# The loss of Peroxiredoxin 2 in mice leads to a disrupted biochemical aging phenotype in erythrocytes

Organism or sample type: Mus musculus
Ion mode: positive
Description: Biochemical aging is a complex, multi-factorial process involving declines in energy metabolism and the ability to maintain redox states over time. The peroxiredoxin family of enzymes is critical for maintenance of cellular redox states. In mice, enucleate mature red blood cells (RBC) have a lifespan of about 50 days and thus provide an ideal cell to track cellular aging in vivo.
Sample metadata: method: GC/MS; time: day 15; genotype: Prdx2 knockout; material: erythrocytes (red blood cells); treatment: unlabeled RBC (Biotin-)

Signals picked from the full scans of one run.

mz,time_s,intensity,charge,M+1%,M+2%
205.3,842,1.2e5,-,-,-
251.1,842,7.3e4,-,-,-
210.1,842,7.1e4,-,-,-
130.9,842,6.9e4,-,-,-
76.8,844,6.3e4,-,-,-
327.0,844,1.0e5,-,-,-
197.3,844,8.5e4,-,-,-
93.1,844,6.8e4,-,-,-
324.7,845,8.8e4,-,-,-
149.1,845,7.8e4,-,-,-
268.1,845,7.7e4,-,-,-
342.2,845,9.3e4,-,-,-
59.1,845,7.5e4,-,-,-
71.2,846,7.4e4,-,-,-
96.1,846,1.7e5,-,-,-
325.9,847,6.9e4,-,-,-
221.2,847,1.2e5,-,-,-
77.0,847,8.2e4,-,-,-
430.2,847,6.9e4,-,-,-
251.1,847,7.6e4,-,-,-
325.1,848,9.3e4,-,-,-
93.1,848,6.6e4,-,-,-
191.1,848,2.3e5,-,-,-
267.1,848,1.5e5,-,-,-
135.4,848,6.9e4,-,-,-
195.2,848,8.7e4,-,-,-
77.1,848,6.6e4,-,-,-
264.9,849,9.3e4,-,-,-
324.6,850,1.1e5,-,-,-
204.5,850,7.1e4,-,-,-
220.7,850,6.8e4,-,-,-
96.0,850,1.3e5,-,-,-
148.1,850,1.0e5,-,-,-
190.4,850,7.1e4,-,-,-
280.4,850,6.5e4,-,-,-
95.3,850,1.2e5,-,-,-
54.9,850,1.1e5,-,-,-
81.1,850,7.4e4,-,-,-
96.5,851,9.9e4,-,-,-
177.0,851,8.9e4,-,-,-
265.5,852,7.5e4,-,-,-
326.2,852,7.5e4,-,-,-
248.9,852,9.5e4,-,-,-
55.1,853,7.6e4,-,-,-
340.4,853,9.1e4,-,-,-
430.2,853,7.4e4,-,-,-
57.1,853,9.2e4,-,-,-
343.0,853,8.7e4,-,-,-
313.3,853,6.6e4,-,-,-
95.2,853,9.1e4,-,-,-
194.2,853,7.0e4,-,-,-
279.8,853,6.7e4,-,-,-
131.0,854,6.3e4,-,-,-
77.1,854,7.2e4,-,-,-
343.3,854,6.9e4,-,-,-
206.3,855,2.4e5,-,-,-
146.3,855,1.0e5,-,-,-
117.1,855,9.0e4,-,-,-
195.0,856,8.3e4,-,-,-
69.0,856,8.0e4,-,-,-
55.1,856,8.9e4,-,-,-
415.3,857,8.2e4,-,-,-
239.1,857,7.6e4,-,-,-
355.1,857,1.0e5,-,-,-
249.1,858,8.2e4,-,-,-
343.2,858,7.5e4,-,-,-
324.6,858,7.4e4,-,-,-
75.4,859,1.1e5,-,-,-
134.2,859,7.6e4,-,-,-
148.2,859,1.4e5,-,-,-
69.1,859,1.1e5,-,-,-
117.0,859,8.7e4,-,-,-
204.6,859,7.8e4,-,-,-
205.1,859,1.3e5,-,-,-
176.8,859,1.0e5,-,-,-
146.1,859,8.5e4,-,-,-
93.0,859,6.9e4,-,-,-
71.2,859,6.4e4,-,-,-
96.1,860,1.7e5,-,-,-
266.8,860,9.6e4,-,-,-
340.3,860,9.1e4,-,-,-
131.0,860,6.8e4,-,-,-
191.1,860,2.4e5,-,-,-
119.0,860,8.8e4,-,-,-
72.2,861,1.8e5,-,-,-
401.1,861,7.9e4,-,-,-
194.2,861,6.4e4,-,-,-
194.9,861,6.3e4,-,-,-
204.1,861,9.9e4,-,-,-
284.2,861,7.2e4,-,-,-
340.2,861,6.8e4,-,-,-
328.1,861,6.8e4,-,-,-
117.1,862,8.8e4,-,-,-
115.1,862,6.7e4,-,-,-
299.2,862,2.1e5,-,-,-
132.4,862,9.1e4,-,-,-
135.1,862,9.2e4,-,-,-
268.1,862,6.9e4,-,-,-
146.4,863,1.0e5,-,-,-
57.2,863,7.1e4,-,-,-
68.9,863,6.7e4,-,-,-
96.8,863,8.1e4,-,-,-
129.1,863,8.4e4,-,-,-
489.1,864,7.4e4,-,-,-
118.1,864,7.3e4,-,-,-
133.2,864,1.6e5,-,-,-
354.9,864,1.0e5,-,-,-
222.2,864,7.0e4,-,-,-
315.1,864,1.1e5,-,-,-
431.2,864,7.4e4,-,-,-
192.1,864,1.4e5,-,-,-
146.0,864,9.7e4,-,-,-
230.4,864,7.7e4,-,-,-
177.0,865,1.0e5,-,-,-
131.1,865,8.8e4,-,-,-
204.7,865,7.3e4,-,-,-
268.2,865,8.6e4,-,-,-
279.2,865,6.7e4,-,-,-
103.0,865,6.5e4,-,-,-
194.2,865,7.7e4,-,-,-
77.1,866,8.2e4,-,-,-
128.9,866,6.8e4,-,-,-
59.1,866,9.2e4,-,-,-
206.1,867,2.8e5,-,-,-
204.2,867,6.9e4,-,-,-
326.3,867,1.2e5,-,-,-
503.2,867,6.7e4,-,-,-
300.1,867,6.5e4,-,-,-
430.0,868,9.1e4,-,-,-
146.1,868,7.3e4,-,-,-
356.2,868,6.4e4,-,-,-
95.2,868,8.8e4,-,-,-
415.1,868,7.5e4,-,-,-
266.2,868,7.4e4,-,-,-
222.2,868,6.6e4,-,-,-
220.6,868,1.3e5,-,-,-
77.1,868,7.7e4,-,-,-
221.5,868,7.1e4,-,-,-
145.3,868,7.0e4,-,-,-
205.2,869,1.4e5,-,-,-
197.2,869,7.9e4,-,-,-
295.2,869,7.3e4,-,-,-
325.0,870,1.8e5,-,-,-
253.1,870,8.2e4,-,-,-
251.0,870,1.1e5,1,27,-
279.5,870,7.8e4,-,-,-
176.7,870,6.6e4,-,-,-
340.4,870,1.2e5,-,-,-
264.7,870,8.6e4,-,-,-
145.0,870,6.5e4,-,-,-
429.3,871,1.5e5,-,-,-
327.5,871,6.6e4,-,-,-
344.3,871,6.3e4,-,-,-
149.1,871,9.7e4,1,18,-
146.3,871,8.1e4,-,-,-
190.3,871,7.4e4,-,-,-
249.1,872,1.1e5,-,-,-
354.8,872,9.1e4,-,-,-
69.1,872,7.7e4,-,-,-
325.1,872,1.5e5,-,-,-
135.1,872,1.3e5,-,-,-
92.9,872,7.3e4,-,-,-
179.2,872,8.3e4,-,-,-
340.3,873,1.4e5,-,-,-
206.4,873,2.5e5,-,-,-
219.2,873,1.0e5,-,-,-
326.1,873,9.6e4,-,-,-
204.5,873,9.2e4,-,-,-
194.2,873,6.5e4,-,-,-
79.1,873,6.3e4,-,-,-
205.9,874,2.3e5,-,-,-
72.3,874,3.0e5,-,-,-
340.6,874,2.5e5,-,-,-
280.2,874,1.3e5,-,-,-
103.0,874,7.7e4,-,-,-
401.1,874,8.5e4,-,-,-
132.1,874,7.4e4,-,-,-
129.0,875,7.9e4,-,-,-
328.0,875,7.0e4,-,-,-
279.8,875,8.5e4,-,-,-
205.4,875,2.1e5,-,-,-
313.1,875,6.3e4,-,-,-
176.8,876,9.0e4,-,-,-
132.2,876,7.1e4,-,-,-
85.2,876,6.5e4,-,-,-
325.0,877,1.6e5,-,-,-
95.3,877,8.4e4,-,-,-
165.0,877,7.4e4,-,-,-
269.2,877,6.5e4,-,-,-
284.2,877,6.4e4,-,-,-
401.0,878,7.1e4,-,-,-
326.5,878,6.8e4,-,-,-
205.8,878,1.9e5,-,-,-
285.0,878,7.0e4,-,-,-
279.8,879,7.2e4,-,-,-
146.3,879,7.1e4,-,-,-
415.3,879,6.7e4,-,-,-
58.0,879,6.6e4,-,-,-
430.1,879,1.3e5,-,-,-
399.1,879,6.8e4,-,-,-
